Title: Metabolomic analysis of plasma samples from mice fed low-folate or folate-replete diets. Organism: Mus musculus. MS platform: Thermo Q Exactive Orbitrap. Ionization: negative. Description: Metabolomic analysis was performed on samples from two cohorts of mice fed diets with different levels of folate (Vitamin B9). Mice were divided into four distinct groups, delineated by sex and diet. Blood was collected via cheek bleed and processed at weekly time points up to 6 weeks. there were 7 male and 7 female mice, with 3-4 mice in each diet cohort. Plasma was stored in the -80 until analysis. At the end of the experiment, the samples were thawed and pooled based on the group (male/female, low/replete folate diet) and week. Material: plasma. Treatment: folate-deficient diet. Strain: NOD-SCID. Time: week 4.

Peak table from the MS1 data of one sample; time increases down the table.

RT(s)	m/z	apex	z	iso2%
338	470.010	5.3e4	-	-
338	392.033	4.1e4	-	-
338	227.794	3.0e4	-	-
338	639.273	2.7e4	-	-
338	518.851	2.7e4	-	-
338	178.055	2.2e4	-	-
338	200.952	2.0e4	-	-
340	380.863	4.6e4	-	-
340	120.057	2.5e4	-	-
340	420.015	2.4e4	-	-
340	387.999	2.3e4	-	-
340	196.098	2.2e4	-	-
340	138.860	1.8e4	-	-
341	298.914	1.4e5	-	-
341	283.164	1.4e5	1	-
341	188.940	6.4e4	-	-
341	290.182	5.2e4	-	-
341	89.001	4.6e4	-	-
341	131.085	3.1e4	-	-
341	172.098	2.9e4	-	-
341	207.140	2.8e4	-	-
341	281.903	2.7e4	-	-
341	300.113	2.7e4	-	-
341	443.945	2.7e4	-	-
341	459.295	2.6e4	-	-
341	336.871	2.1e4	-	-
341	98.398	1.9e4	-	-
342	280.904	9.8e4	-	-
342	136.101	8.2e4	-	-
342	289.986	7.5e4	-	-
342	89.033	6.6e4	-	-
342	213.187	3.9e4	-	-
342	368.961	3.8e4	-	-
342	156.955	3.6e4	-	-
342	193.072	3.6e4	-	-
342	138.942	3.2e4	-	-
342	174.041	2.8e4	-	-
342	883.540	2.8e4	-	-
342	699.500	2.6e4	-	-
342	306.050	2.6e4	-	-
342	319.900	2.3e4	-	-
342	327.986	2.3e4	-	-
342	312.732	1.9e4	-	-
343	287.990	1.5e5	-	-
343	444.942	9.8e4	-	-
343	311.070	7.8e4	-	-
343	341.176	7.4e4	-	-
343	89.015	6.0e4	-	-
343	272.980	5.7e4	-	-
343	192.002	5.5e4	-	-
343	367.964	5.1e4	-	-
343	114.024	4.5e4	-	-
343	290.984	3.9e4	-	-
343	89.043	3.8e4	-	-
343	279.907	3.5e4	-	-
343	270.970	3.5e4	-	-
343	206.950	3.4e4	-	-
343	213.114	2.9e4	-	-
343	420.856	2.7e4	-	-
343	90.954	2.7e4	-	-
343	140.011	2.4e4	-	-
343	858.529	2.4e4	-	-
343	295.229	2.4e4	-	-
343	446.939	2.4e4	-	-
343	402.889	2.3e4	-	-
343	468.145	2.3e4	-	-
343	92.026	2.1e4	-	-
343	138.988	2.0e4	-	-
343	251.166	2.0e4	-	-
343	297.154	2.0e4	-	-
343	725.515	1.8e4	-	-
344	115.021	1.8e5	-	-
344	89.047	1.7e5	-	-
344	335.903	9.9e4	-	-
344	298.990	9.4e4	-	-
344	320.896	9.1e4	-	-
344	89.030	6.4e4	-	-
344	170.080	5.2e4	-	-
344	71.014	4.5e4	-	-
344	247.138	3.5e4	-	-
344	261.079	3.0e4	-	-
344	237.006	2.9e4	-	-
344	122.033	2.3e4	-	-
344	242.177	2.3e4	-	-
344	223.109	2.2e4	-	-
344	314.983	2.1e4	-	-
344	756.560	1.8e4	-	-
346	87.009	1.8e5	-	-
346	198.866	6.0e4	-	-
346	211.009	3.5e4	-	-
346	168.059	3.4e4	-	-
346	226.969	3.2e4	-	-
346	436.859	3.1e4	-	-
346	279.164	3.1e4	-	-
346	133.032	2.9e4	-	-
346	197.082	2.7e4	-	-
346	260.130	2.3e4	-	-
346	199.134	1.9e4	-	-
347	272.973	1.4e5	-	-
347	125.900	1.3e5	1	-
347	347.957	8.9e4	-	-
347	365.968	6.5e4	-	-
347	330.943	6.0e4	-	-
347	312.012	5.1e4	-	-
347	221.183	4.4e4	-	-
347	132.092	3.5e4	-	-
347	111.045	3.0e4	-	-
347	207.103	2.9e4	-	-
347	242.103	2.9e4	-	-
347	187.109	2.8e4	-	-
347	195.906	2.7e4	-	-
347	123.045	2.1e4	-	-
347	172.929	2.0e4	-	-
347	200.952	1.9e4	-	-
348	187.050	1.0e5	-	-
348	426.931	7.8e4	-	-
348	201.058	6.8e4	-	-
348	223.040	4.2e4	-	-
348	262.990	4.2e4	-	-
348	167.054	4.0e4	-	-
348	114.902	3.7e4	-	-
348	166.062	3.2e4	-	-
348	177.958	3.1e4	-	-
348	124.041	2.9e4	-	-
348	445.942	2.6e4	-	-
348	243.124	2.4e4	-	-
348	137.941	2.2e4	-	-
348	116.080	2.2e4	-	-
348	794.560	2.0e4	-	-
348	132.930	2.0e4	-	-
348	240.144	1.9e4	-	-
348	90.954	1.9e4	-	-
348	136.937	1.9e4	-	-
349	243.018	9.2e4	-	-
349	188.093	3.5e4	-	-
349	366.036	3.4e4	-	-
349	186.078	3.0e4	-	-
349	208.098	2.9e4	-	-
349	296.878	2.4e4	-	-
349	199.062	2.3e4	-	-
349	540.833	2.0e4	-	-
350	107.934	1.5e5	-	-
350	219.940	3.4e4	-	-
350	107.050	3.1e4	-	-
350	122.073	2.9e4	-	-
350	272.019	2.9e4	-	-
350	244.906	2.7e4	-	-
350	556.328	2.2e4	-	-
350	377.984	2.1e4	-	-
350	235.083	2.0e4	-	-
351	89.029	7.0e4	-	-
351	228.932	5.0e4	-	-
351	299.914	3.3e4	-	-
351	211.134	2.8e4	-	-
351	133.066	1.9e4	-	-
351	137.098	1.9e4	-	-
353	280.237	2.8e4	-	-
353	184.098	2.3e4	-	-
353	254.907	2.2e4	-	-
353	153.067	2.1e4	-	-
353	360.889	2.1e4	-	-
354	387.999	2.2e4	-	-
354	136.041	1.9e4	-	-
354	194.083	1.9e4	-	-
356	219.168	1.9e4	-	-
357	159.887	6.4e4	-	-
357	161.885	3.5e4	-	-
357	166.049	3.1e4	-	-
359	235.954	1.4e5	-	-
359	313.932	1.4e5	1	11
359	273.077	3.5e4	-	-
359	270.102	3.1e4	-	-
359	91.030	2.1e4	-	-
359	150.921	1.8e4	-	-
360	164.984	1.8e4	-	-
361	194.046	2.9e4	-	-
361	166.062	2.8e4	-	-
361	288.059	1.9e4	-	-
362	152.003	1.4e5	-	-
362	235.040	3.1e4	-	-
362	300.911	2.2e4	-	-
362	248.058	2.0e4	-	-
365	334.028	3.5e4	-	-
365	324.073	3.3e4	-	-
365	94.978	2.6e4	-	-
365	219.078	2.6e4	-	-
365	122.025	2.4e4	-	-
365	242.962	2.2e4	-	-
365	193.087	1.8e4	-	-
366	283.164	5.4e4	-	-
366	290.182	2.8e4	-	-
366	260.929	2.1e4	-	-
368	436.859	2.8e4	-	-
368	475.843	2.6e4	-	-
368	284.025	2.4e4	-	-
368	231.124	2.4e4	-	-
369	311.070	7.5e4	-	-
369	449.026	6.5e4	-	-
369	156.955	3.6e4	-	-
369	181.037	2.9e4	-	-
